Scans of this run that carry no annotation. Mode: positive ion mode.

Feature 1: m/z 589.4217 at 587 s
208.143  51 / 247.132  45 / 253.137  63 / 287.193  42 /
289.176  194 / 315.222  66 / 329.207  600 / 330.210  146 /
357.237  169 / 358.244  133 / 359.252  150 / 360.254  57 /
375.248  43 / 393.296  88 / 501.349  52 / 543.401  999 /
544.405  310 / 545.400  73 / 587.404  62

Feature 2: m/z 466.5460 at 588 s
105.072  500 / 136.114  480 / 140.146  519 / 144.894  509 /
158.035  490 / 159.125  480 / 173.016  490 / 173.986  432 /
188.022  423 / 191.080  480 / 191.102  461 / 193.064  874 /
199.014  490 / 200.995  538 / 210.128  711 / 211.197  432 /
226.140  653 / 229.164  442 / 242.280  557 / 249.145  442 /
256.136  519 / 289.170  432 / 303.185  567 / 304.263  500 /
315.234  442 / 352.308  490 / 367.253  653 / 368.288  471 /
399.283  692 / 406.168  509 / 409.299  490 / 428.262  442 /
433.305  548 / 463.342  999 / 464.364  778 / 464.482  451

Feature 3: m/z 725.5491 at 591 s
98.091  218 / 117.030  239 / 133.075  214 / 148.082  218 /
165.082  251 / 165.121  247 / 201.127  231 / 217.117  999 /
221.112  514 / 230.127  348 / 233.151  218 / 252.714  239 /
259.168  315 / 285.119  222 / 285.180  336 / 288.196  340 /
327.208  247 / 332.250  235 / 343.258  235 / 345.091  218 /
353.243  894 / 357.236  267 / 358.242  311 / 401.300  546 /
402.303  267 / 404.286  251 / 405.301  287 / 407.311  651 /
408.315  255 / 419.192  324 / 435.287  311 / 453.294  510 /
454.297  271 / 557.351  267 / 708.531  275 / 723.468  299

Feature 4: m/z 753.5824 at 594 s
200.155  138 / 217.119  147 / 228.151  124 / 229.118  211 /
245.151  287 / 246.198  158 / 271.164  126 / 285.183  179 /
287.198  117 / 297.179  197 / 313.213  752 / 317.206  115 /
327.194  136 / 329.209  265 / 343.227  115 / 343.264  121 /
347.216  197 / 361.233  136 / 403.247  121 / 413.266  152 /
429.294  132 / 463.317  270 / 481.324  408 / 482.329  187 /
704.532  118 / 709.377  652 / 710.384  999 / 711.378  752 /
712.385  359 / 721.524  138 / 735.552  177 / 750.445  253 /
750.502  176 / 751.364  173 / 751.469  142 / 751.556  256

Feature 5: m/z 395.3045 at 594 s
107.083  53 / 109.103  47 / 111.039  48 / 112.974  53 /
123.050  59 / 125.036  47 / 133.101  50 / 134.106  51 /
141.070  50 / 145.099  67 / 148.986  51 / 149.023  55 /
150.022  60 / 157.103  50 / 159.115  51 / 161.125  48 /
164.181  49 / 165.088  59 / 168.031  52 / 172.126  53 /
215.185  50 / 216.175  52 / 221.149  62 / 240.069  50 /
267.179  75 / 329.244  999 / 330.249  204 / 330.298  48 /
355.330  49 / 365.178  51 / 375.238  55 / 379.319  58 /
392.205  51 / 392.312  83 / 393.184  71 / 393.303  207

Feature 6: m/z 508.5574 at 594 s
149.134  296 / 154.114  279 / 168.129  279 / 209.149  273 /
221.114  285 / 222.109  261 / 222.147  261 / 237.161  290 /
243.218  313 / 256.260  447 / 257.269  319 / 265.104  290 /
270.313  285 / 277.177  279 / 281.892  308 / 284.295  650 /
293.208  290 / 342.183  999 / 343.184  441 / 344.191  273 /
348.286  273 / 361.264  267 / 369.340  372 / 382.253  267 /
389.305  267 / 391.276  348 / 394.312  273 / 407.258  313 /
413.309  308 / 453.786  348 / 476.566  401 / 490.337  279 /
490.425  279 / 504.877  285 / 505.324  685 / 506.300  360

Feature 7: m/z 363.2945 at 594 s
105.064  532 / 122.008  599 / 145.098  639 / 151.114  546 /
151.131  586 / 151.153  586 / 153.067  546 / 157.108  586 /
159.075  559 / 161.132  626 / 162.044  546 / 163.137  546 /
181.117  519 / 196.118  639 / 199.966  599 / 218.144  519 /
219.088  546 / 228.268  652 / 233.117  719 / 239.172  679 /
267.124  613 / 283.834  666 / 287.723  559 / 305.209  599 /
305.251  613 / 307.274  559 / 317.178  879 / 319.227  613 /
320.259  879 / 321.286  532 / 329.246  546 / 335.199  532 /
361.139  532 / 361.205  546 / 361.268  999 / 361.324  573

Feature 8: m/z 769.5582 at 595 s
105.070  395 / 161.052  465 / 163.112  430 / 177.086  631 /
189.083  361 / 260.969  375 / 271.136  479 / 273.143  458 /
303.712  381 / 321.188  368 / 333.193  430 / 361.275  368 /
362.240  631 / 381.191  402 / 383.301  444 / 386.242  437 /
387.241  583 / 390.256  555 / 392.761  375 / 395.260  451 /
397.240  395 / 408.315  361 / 437.202  548 / 451.284  416 /
452.350  520 / 457.155  388 / 460.185  520 / 497.293  520 /
623.988  395 / 721.490  999 / 722.501  430 / 751.561  409 /
767.454  500 / 767.470  423 / 767.533  860 / 767.633  395

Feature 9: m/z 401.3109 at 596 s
108.050  247 / 123.115  395 / 131.079  284 / 135.078  284 /
141.967  259 / 149.129  524 / 151.072  487 / 159.128  290 /
161.097  272 / 167.083  265 / 185.019  339 / 205.196  265 /
233.111  272 / 247.240  302 / 248.251  321 / 259.197  284 /
261.246  247 / 270.213  247 / 273.136  265 / 288.189  259 /
292.023  296 / 309.091  272 / 312.294  272 / 321.260  253 /
321.895  333 / 338.304  253 / 339.278  259 / 342.151  247 /
343.265  537 / 345.277  272 / 358.312  247 / 359.307  290 /
362.176  247 / 399.136  278 / 399.239  352 / 399.320  999

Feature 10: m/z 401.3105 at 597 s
109.101  462 / 120.087  292 / 125.085  304 / 131.092  316 /
144.083  310 / 145.095  251 / 147.072  269 / 155.106  263 /
158.972  275 / 160.083  275 / 160.125  280 / 161.145  257 /
161.980  263 / 162.104  269 / 167.106  257 / 173.063  280 /
177.097  286 / 177.164  275 / 207.207  257 / 229.170  292 /
233.058  304 / 261.165  280 / 266.207  263 / 292.251  245 /
293.030  374 / 314.196  286 / 333.234  280 / 338.302  502 /
339.303  433 / 357.347  251 / 362.259  251 / 367.204  257 /
398.348  298 / 399.219  339 / 399.322  999 / 399.361  403

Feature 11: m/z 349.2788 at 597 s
105.849  786 / 107.087  737 / 119.085  982 / 123.087  852 /
123.115  933 / 130.848  688 / 147.118  999 / 155.079  917 /
155.108  737 / 159.115  786 / 161.094  704 / 175.111  720 /
176.148  720 / 184.097  720 / 193.108  803 / 199.969  884 /
211.142  786 / 215.152  999 / 221.184  720 / 222.219  704 /
225.967  622 / 229.125  671 / 239.169  639 / 249.158  884 /
259.235  622 / 263.189  655 / 266.288  868 / 273.182  655 /
274.182  901 / 289.139  639 / 291.188  786 / 305.174  754 /
311.286  835 / 331.257  639 / 347.180  933 / 347.295  835

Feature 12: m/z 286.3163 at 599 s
93.073  333 / 113.108  367 / 116.103  306 / 131.081  313 /
136.114  245 / 145.100  265 / 156.996  238 / 169.189  238 /
170.109  306 / 171.115  292 / 173.087  279 / 173.134  313 /
185.130  333 / 191.141  326 / 194.871  306 / 196.969  292 /
201.158  306 / 206.961  285 / 211.152  313 / 224.175  258 /
224.217  415 / 228.165  388 / 233.898  245 / 243.141  285 /
243.880  360 / 245.125  292 / 245.146  340 / 267.211  245 /
268.296  530 / 284.239  292 / 284.292  999

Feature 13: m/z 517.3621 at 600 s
107.092  196 / 119.050  200 / 135.113  191 / 149.137  234 /
156.996  213 / 161.135  238 / 171.110  230 / 178.193  251 /
180.141  208 / 188.105  208 / 191.048  200 / 192.064  200 /
193.012  196 / 195.101  225 / 201.097  217 / 203.103  196 /
219.183  208 / 222.018  208 / 223.003  196 / 226.099  200 /
242.090  247 / 243.182  251 / 259.172  221 / 271.212  217 /
307.268  204 / 310.202  196 / 317.100  204 / 317.174  319 /
335.255  217 / 381.289  204 / 417.272  204 / 489.346  213 /
493.256  204 / 497.428  366 / 502.494  268 / 515.359  999

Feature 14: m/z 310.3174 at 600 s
96.083  925 / 109.105  999 / 121.100  666 / 125.123  703 /
137.136  981 / 140.145  722 / 148.117  999 / 150.101  777 /
152.080  666 / 155.101  759 / 166.156  759 / 168.142  777 /
168.868  722 / 170.923  833 / 172.172  685 / 179.087  648 /
179.106  777 / 180.174  759 / 184.159  722 / 188.113  833 /
195.764  722 / 199.885  851 / 207.174  777 / 223.140  814 /
229.215  759 / 230.220  740 / 237.222  648 / 266.225  962 /
267.218  685 / 271.078  796 / 276.237  648 / 276.277  796 /
281.285  777 / 292.296  592 / 293.232  777 / 293.284  611

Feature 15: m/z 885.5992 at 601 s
161.130  42 / 229.121  54 / 313.184  57 / 413.263  369 /
414.268  115 / 415.263  44 / 431.255  46 / 493.342  59 /
494.565  999 / 495.300  809 / 495.568  361 / 496.303  254 /
496.569  67 / 497.310  71 / 501.306  45 / 883.566  236

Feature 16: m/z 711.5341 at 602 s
321.240  999 / 322.243  263 / 375.254  45 / 413.266  301 /
414.270  77 / 709.536  40

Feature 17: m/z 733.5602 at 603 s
289.205  46 / 301.138  127 / 329.198  41 / 361.235  128 /
393.298  72 / 413.265  999 / 414.268  277 / 415.270  43 /
731.504  46

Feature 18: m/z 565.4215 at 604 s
146.109  64 / 185.129  64 / 189.091  66 / 207.131  89 /
208.140  160 / 209.145  97 / 211.056  77 / 213.125  67 /
225.112  71 / 240.136  75 / 249.145  999 / 250.151  165 /
251.153  81 / 253.135  168 / 254.153  69 / 259.078  65 /
275.195  67 / 277.164  123 / 291.221  86 / 293.249  87 /
297.734  74 / 323.096  70 / 329.246  70 / 333.238  785 /
334.241  346 / 335.251  173 / 349.234  89 / 351.250  107 /
393.296  661 / 394.300  141 / 395.300  92 / 421.325  76 /
517.390  104 / 520.559  65 / 562.878  69 / 563.373  113

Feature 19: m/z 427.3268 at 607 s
109.096  403 / 121.103  367 / 151.145  504 / 158.964  376 /
159.117  376 / 159.979  431 / 160.975  403 / 161.069  440 /
172.989  807 / 177.999  468 / 187.103  403 / 214.239  394 /
226.948  523 / 243.208  412 / 253.213  394 / 257.140  385 /
258.032  412 / 258.079  394 / 327.229  440 / 343.226  376 /
344.255  394 / 345.194  403 / 347.197  376 / 347.290  431 /
361.192  880 / 365.322  422 / 366.220  394 / 367.302  468 /
387.320  412 / 391.455  477 / 406.253  403 / 407.280  376 /
425.222  577 / 425.266  587 / 425.328  999 / 425.494  697

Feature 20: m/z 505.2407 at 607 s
119.086  78 / 145.096  62 / 149.126  64 / 157.096  71 /
171.117  79 / 183.098  64 / 184.894  67 / 197.072  67 /
204.102  75 / 212.158  64 / 219.135  75 / 256.320  64 /
283.203  76 / 303.265  178 / 310.796  65 / 316.124  64 /
317.213  86 / 329.208  81 / 337.315  62 / 359.215  76 /
367.238  62 / 367.268  71 / 368.268  67 / 383.253  599 /
384.261  131 / 384.324  69 / 398.340  64 / 424.218  126 /
425.301  999 / 426.305  214 / 442.167  81 / 453.683  62 /
482.295  76 / 488.310  65 / 500.360  62 / 503.367  300

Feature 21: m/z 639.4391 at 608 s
133.102  121 / 163.152  175 / 169.118  106 / 187.148  106 /
219.089  153 / 227.177  95 / 237.149  127 / 253.136  151 /
253.161  207 / 259.132  142 / 263.153  140 / 279.228  116 /
289.175  157 / 345.238  101 / 355.254  148 / 357.236  133 /
384.258  97 / 407.256  105 / 409.280  106 / 441.259  157 /
455.337  129 / 456.340  151 / 492.334  103 / 503.305  114 /
553.284  274 / 554.284  219 / 591.395  127 / 593.419  288 /
595.326  153 / 595.405  105 / 596.324  116 / 601.497  129 /
636.398  120 / 636.469  174 / 637.375  999 / 637.434  219

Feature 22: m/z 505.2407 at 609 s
97.096  48 / 144.090  53 / 162.129  45 / 174.135  58 /
199.092  50 / 213.163  46 / 218.988  50 / 219.094  53 /
225.228  52 / 230.139  50 / 256.260  66 / 281.698  45 /
283.119  49 / 284.293  95 / 285.183  52 / 303.268  87 /
319.226  56 / 323.192  53 / 329.208  71 / 339.747  47 /
342.264  67 / 347.285  49 / 359.257  45 / 363.271  48 /
370.223  57 / 383.253  540 / 384.257  142 / 385.259  54 /
425.302  999 / 426.303  234 / 426.518  45 / 427.309  69 /
463.368  65 / 502.302  45 / 503.179  75 / 503.351  90

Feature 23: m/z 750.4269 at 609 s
175.107  61 / 177.087  187 / 243.139  41 / 245.146  96 /
259.163  62 / 273.174  43 / 301.136  42 / 301.212  71 /
313.216  84 / 321.239  52 / 325.208  43 / 329.246  44 /
333.239  59 / 359.253  119 / 369.273  50 / 381.280  77 /
413.263  359 / 414.265  65 / 481.327  55 / 693.350  72 /
694.352  47 / 709.378  999 / 710.381  545 / 711.379  549 /
712.382  195 / 713.384  77

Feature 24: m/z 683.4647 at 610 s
133.096  139 / 151.136  103 / 193.120  120 / 237.148  114 /
249.143  233 / 259.167  101 / 289.178  138 / 293.132  109 /
301.147  119 / 301.189  128 / 302.185  595 / 303.140  142 /
303.192  380 / 303.244  95 / 304.192  144 / 323.152  100 /
331.186  169 / 334.176  242 / 347.180  258 / 349.198  383 /
357.243  106 / 359.250  106 / 365.301  157 / 383.261  135 /
403.239  127 / 413.264  261 / 487.340  98 / 527.362  222 /
567.391  269 / 635.443  165 / 637.446  999 / 638.447  435 /
639.455  98 / 679.456  100 / 680.430  127 / 681.425  269

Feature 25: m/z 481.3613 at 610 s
118.068  387 / 123.114  664 / 145.101  999 / 151.068  357 /
159.121  409 / 161.131  365 / 165.067  350 / 179.088  423 /
181.118  357 / 201.128  357 / 207.113  350 / 217.131  379 /
255.261  416 / 256.297  554 / 263.134  365 / 270.321  379 /
271.113  445 / 283.200  562 / 284.293  467 / 285.072  401 /
341.240  467 / 351.253  350 / 355.259  350 / 377.265  343 /
382.148  372 / 401.302  569 / 403.299  343 / 414.264  387 /
443.320  343 / 451.259  365 / 452.079  401 / 464.726  350 /
465.333  372 / 478.312  518 / 479.342  686 / 479.405  372

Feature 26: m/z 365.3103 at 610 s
112.077  588 / 116.974  547 / 121.102  780 / 131.083  602 /
137.131  588 / 169.070  835 / 172.114  684 / 175.040  520 /
182.086  507 / 183.122  671 / 197.135  616 / 211.146  547 /
221.096  547 / 238.087  575 / 252.879  616 / 253.151  534 /
253.233  520 / 254.883  520 / 255.137  547 / 255.169  780 /
263.196  684 / 267.104  534 / 269.226  534 / 279.192  561 /
289.248  588 / 303.242  712 / 305.185  630 / 309.070  588 /
309.137  534 / 311.061  520 / 313.163  507 / 324.156  671 /
330.891  588 / 347.321  588 / 363.183  725 / 363.286  999

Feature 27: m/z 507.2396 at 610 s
121.102  126 / 123.030  136 / 144.080  161 / 163.114  153 /
169.096  136 / 173.097  141 / 193.119  126 / 196.835  124 /
197.128  190 / 211.143  139 / 256.263  418 / 257.266  176 /
265.173  173 / 270.316  200 / 278.305  129 / 284.292  245 /
285.298  161 / 289.162  129 / 303.270  173 / 306.899  131 /
309.329  161 / 321.167  134 / 330.225  129 / 341.205  151 /
357.149  141 / 383.253  761 / 384.260  245 / 425.302  999 /
426.302  381 / 427.301  260 / 436.266  129 / 492.451  185 /
504.352  129 / 505.228  361 / 505.350  596 / 505.382  846

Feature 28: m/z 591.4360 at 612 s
178.091  84 / 179.101  56 / 209.151  56 / 247.126  60 /
249.144  87 / 253.136  94 / 279.278  62 / 288.204  67 /
289.176  904 / 289.281  71 / 290.178  325 / 307.236  57 /
310.308  57 / 311.176  56 / 317.210  137 / 321.249  56 /
352.215  76 / 359.261  240 / 360.262  280 / 361.267  71 /
367.216  57 / 377.261  60 / 403.163  59 / 409.267  85 /
419.351  60 / 431.309  59 / 436.172  70 / 506.381  57 /
543.399  62 / 545.416  999 / 545.709  68 / 546.422  483 /
547.410  92 / 567.686  61 / 588.585  65 / 589.396  179

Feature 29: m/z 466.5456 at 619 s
110.909  392 / 135.076  453 / 147.114  346 / 149.051  507 /
153.021  415 / 153.068  431 / 190.042  407 / 210.926  392 /
211.108  392 / 221.114  384 / 227.096  361 / 238.093  377 /
238.133  684 / 239.106  369 / 239.249  446 / 249.148  384 /
261.168  415 / 278.192  392 / 295.177  369 / 295.232  377 /
302.284  377 / 320.258  392 / 329.202  361 / 350.339  361 /
356.287  354 / 390.307  392 / 402.299  392 / 425.344  599 /
437.339  423 / 446.390  354 / 449.342  999 / 452.358  354 /
452.417  377 / 459.941  423 / 464.308  507 / 464.340  354

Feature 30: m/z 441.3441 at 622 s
133.101  579 / 137.100  511 / 147.119  545 / 154.975  602 /
157.088  715 / 165.093  602 / 174.096  522 / 182.096  556 /
185.130  579 / 189.121  919 / 192.136  500 / 210.013  749 /
216.134  500 / 223.074  511 / 227.114  579 / 228.183  500 /
251.185  579 / 265.126  533 / 273.234  590 / 289.217  568 /
290.169  545 / 315.155  556 / 317.205  511 / 334.081  511 /
356.798  613 / 368.395  556 / 385.354  522 / 399.314  828 /
400.292  670 / 400.329  953 / 401.337  500 / 405.372  545 /
416.247  511 / 421.351  579 / 424.679  636 / 439.306  999

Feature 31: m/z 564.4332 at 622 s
105.068  157 / 124.050  88 / 125.056  88 / 135.115  126 /
158.965  169 / 159.041  148 / 173.097  87 / 181.160  88 /
193.079  92 / 225.169  110 / 226.954  88 / 229.216  357 /
233.113  88 / 237.212  97 / 245.111  105 / 247.225  133 /
253.040  96 / 253.148  112 / 261.213  94 / 263.123  108 /
281.184  97 / 289.176  137 / 294.933  88 / 297.069  141 /
308.182  101 / 335.246  110 / 341.253  139 / 362.932  88 /
377.690  101 / 378.220  105 / 396.231  999 / 397.238  224 /
476.357  213 / 506.332  119 / 561.415  119 / 562.383  155

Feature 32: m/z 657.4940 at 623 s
149.090  150 / 151.072  233 / 171.101  145 / 226.949  157 /
249.144  243 / 262.152  155 / 277.173  145 / 279.190  145 /
289.165  157 / 321.237  327 / 326.658  162 / 329.209  325 /
345.236  178 / 349.944  175 / 359.239  152 / 360.281  150 /
361.263  292 / 362.302  183 / 371.232  157 / 382.255  162 /
445.690  170 / 455.336  502 / 456.345  246 / 503.304  999 /
504.314  426 / 521.350  200 / 543.408  180 / 608.428  157 /
613.440  152 / 617.417  155 / 621.385  183 / 654.414  327 /
654.451  205 / 654.917  165 / 655.433  307 / 655.480  241

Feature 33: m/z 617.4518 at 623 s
159.120  51 / 177.121  84 / 193.080  177 / 194.089  103 /
194.127  55 / 202.131  55 / 221.108  57 / 233.110  83 /
248.171  70 / 249.146  112 / 258.128  53 / 271.123  51 /
273.149  53 / 279.152  71 / 279.242  53 / 287.178  51 /
289.175  103 / 291.194  53 / 316.207  55 / 319.260  999 /
320.263  166 / 321.233  170 / 321.265  67 / 322.235  73 /
329.209  69 / 330.211  62 / 357.242  58 / 359.248  70 /
361.238  53 / 383.250  71 / 569.420  94 / 570.419  57 /
571.433  374 / 572.426  110 / 573.451  98 / 615.415  123

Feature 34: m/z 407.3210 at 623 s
113.063  529 / 123.081  435 / 134.995  517 / 135.046  541 /
160.088  482 / 169.966  482 / 170.195  458 / 171.120  470 /
195.118  482 / 201.096  482 / 209.085  505 / 233.019  482 /
239.052  576 / 247.051  517 / 268.844  494 / 277.216  529 /
281.057  505 / 283.247  423 / 285.112  423 / 293.153  517 /
295.071  611 / 296.252  482 / 297.192  564 / 305.243  553 /
317.826  458 / 323.171  694 / 335.195  611 / 358.176  458 /
365.208  494 / 366.301  658 / 376.361  553 / 387.293  482 /
404.321  670 / 405.173  553 / 405.268  776 / 405.332  999

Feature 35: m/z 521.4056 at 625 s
148.124  482 / 155.185  392 / 156.047  437 / 165.090  428 /
173.134  428 / 183.045  419 / 204.916  419 / 208.141  580 /
219.141  517 / 221.115  589 / 227.141  419 / 233.151  401 /
235.032  437 / 238.148  410 / 245.156  517 / 270.313  517 /
283.203  401 / 284.283  392 / 294.238  384 / 301.215  500 /
308.161  491 / 357.139  401 / 379.390  392 / 386.248  401 /
397.286  410 / 406.161  392 / 421.310  401 / 434.484  508 /
435.323  642 / 436.224  392 / 446.376  910 / 450.371  401 /
502.442  401 / 503.376  696 / 519.330  419 / 519.380  999

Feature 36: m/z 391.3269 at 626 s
95.080  101 / 105.072  95 / 139.112  90 / 147.126  88 /
148.117  95 / 149.023  141 / 149.044  97 / 149.131  107 /
157.105  90 / 167.047  107 / 175.117  99 / 175.151  93 /
176.153  93 / 185.195  103 / 235.200  95 / 241.186  90 /
246.132  88 / 253.211  101 / 265.853  114 / 271.986  114 /
273.189  88 / 288.706  99 / 293.205  95 / 321.239  90 /
322.233  88 / 323.243  93 / 333.794  93 / 347.224  95 /
347.259  120 / 351.197  122 / 351.288  133 / 352.294  90 /
354.352  107 / 356.212  99 / 389.238  183 / 389.301  999

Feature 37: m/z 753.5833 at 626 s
177.089  119 / 229.118  171 / 237.148  137 / 243.132  111 /
245.149  196 / 289.173  104 / 295.198  88 / 315.183  101 /
329.219  87 / 330.276  77 / 345.204  264 / 347.239  79 /
355.263  77 / 361.245  77 / 369.234  84 / 371.247  101 /
395.256  157 / 395.285  97 / 413.267  156 / 415.251  88 /
417.328  90 / 455.322  74 / 535.409  76 / 549.424  77 /
693.355  90 / 695.357  78 / 709.378  999 / 710.382  827 /
711.382  990 / 712.384  617 / 713.384  114 / 738.577  79 /
749.473  91 / 750.424  120 / 750.534  79 / 751.544  139

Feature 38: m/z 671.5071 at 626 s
174.130  114 / 184.112  231 / 196.118  114 / 219.098  226 /
227.065  125 / 233.115  151 / 247.136  132 / 249.145  180 /
264.149  121 / 287.195  125 / 289.180  147 / 292.190  162 /
305.174  158 / 316.200  154 / 331.188  160 / 333.233  180 /
351.305  119 / 381.300  116 / 386.224  125 / 406.238  116 /
430.284  127 / 441.328  237 / 442.321  119 / 485.298  204 /
503.307  903 / 504.304  380 / 505.305  202 / 603.358  266 /
625.429  147 / 665.462  132 / 667.487  268 / 668.420  277 /
668.489  999 / 668.660  149 / 669.430  209 / 669.490  564

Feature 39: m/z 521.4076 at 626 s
107.083  319 / 135.110  355 / 163.142  347 / 166.097  311 /
185.894  340 / 204.105  319 / 207.042  326 / 208.144  340 /
223.036  326 / 233.151  586 / 239.132  333 / 249.149  688 /
250.152  355 / 257.237  319 / 271.323  623 / 272.160  434 /
301.209  333 / 312.255  340 / 313.213  326 / 329.214  340 /
333.236  391 / 338.355  398 / 341.327  355 / 351.284  311 /
353.075  333 / 353.288  319 / 438.280  492 / 441.294  319 /
461.349  377 / 492.252  326 / 503.382  681 / 504.391  601 /
518.349  355 / 519.356  999 / 519.402  586 / 519.815  347

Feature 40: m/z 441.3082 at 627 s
97.060  199 / 109.099  185 / 117.068  185 / 119.084  194 /
123.112  185 / 149.130  236 / 158.961  245 / 165.090  245 /
165.124  227 / 171.118  194 / 173.960  236 / 174.149  190 /
175.161  190 / 191.103  222 / 191.174  208 / 212.110  208 /
215.071  241 / 227.141  199 / 256.210  190 / 258.707  194 /
266.311  213 / 298.219  204 / 324.787  190 / 339.135  213 /
340.320  213 / 344.260  199 / 374.090  204 / 381.860  245 /
400.352  356 / 401.350  472 / 404.355  204 / 427.340  227 /
438.505  999 / 439.310  356 / 439.353  652 / 439.506  421

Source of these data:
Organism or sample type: Cyanobacteria
MS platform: maXis
Preparation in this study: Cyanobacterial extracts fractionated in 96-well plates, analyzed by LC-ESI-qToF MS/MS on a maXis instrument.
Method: LC-ESI-qToF MS/MS, maXis
Dataset: Cyanobacteria
MassIVE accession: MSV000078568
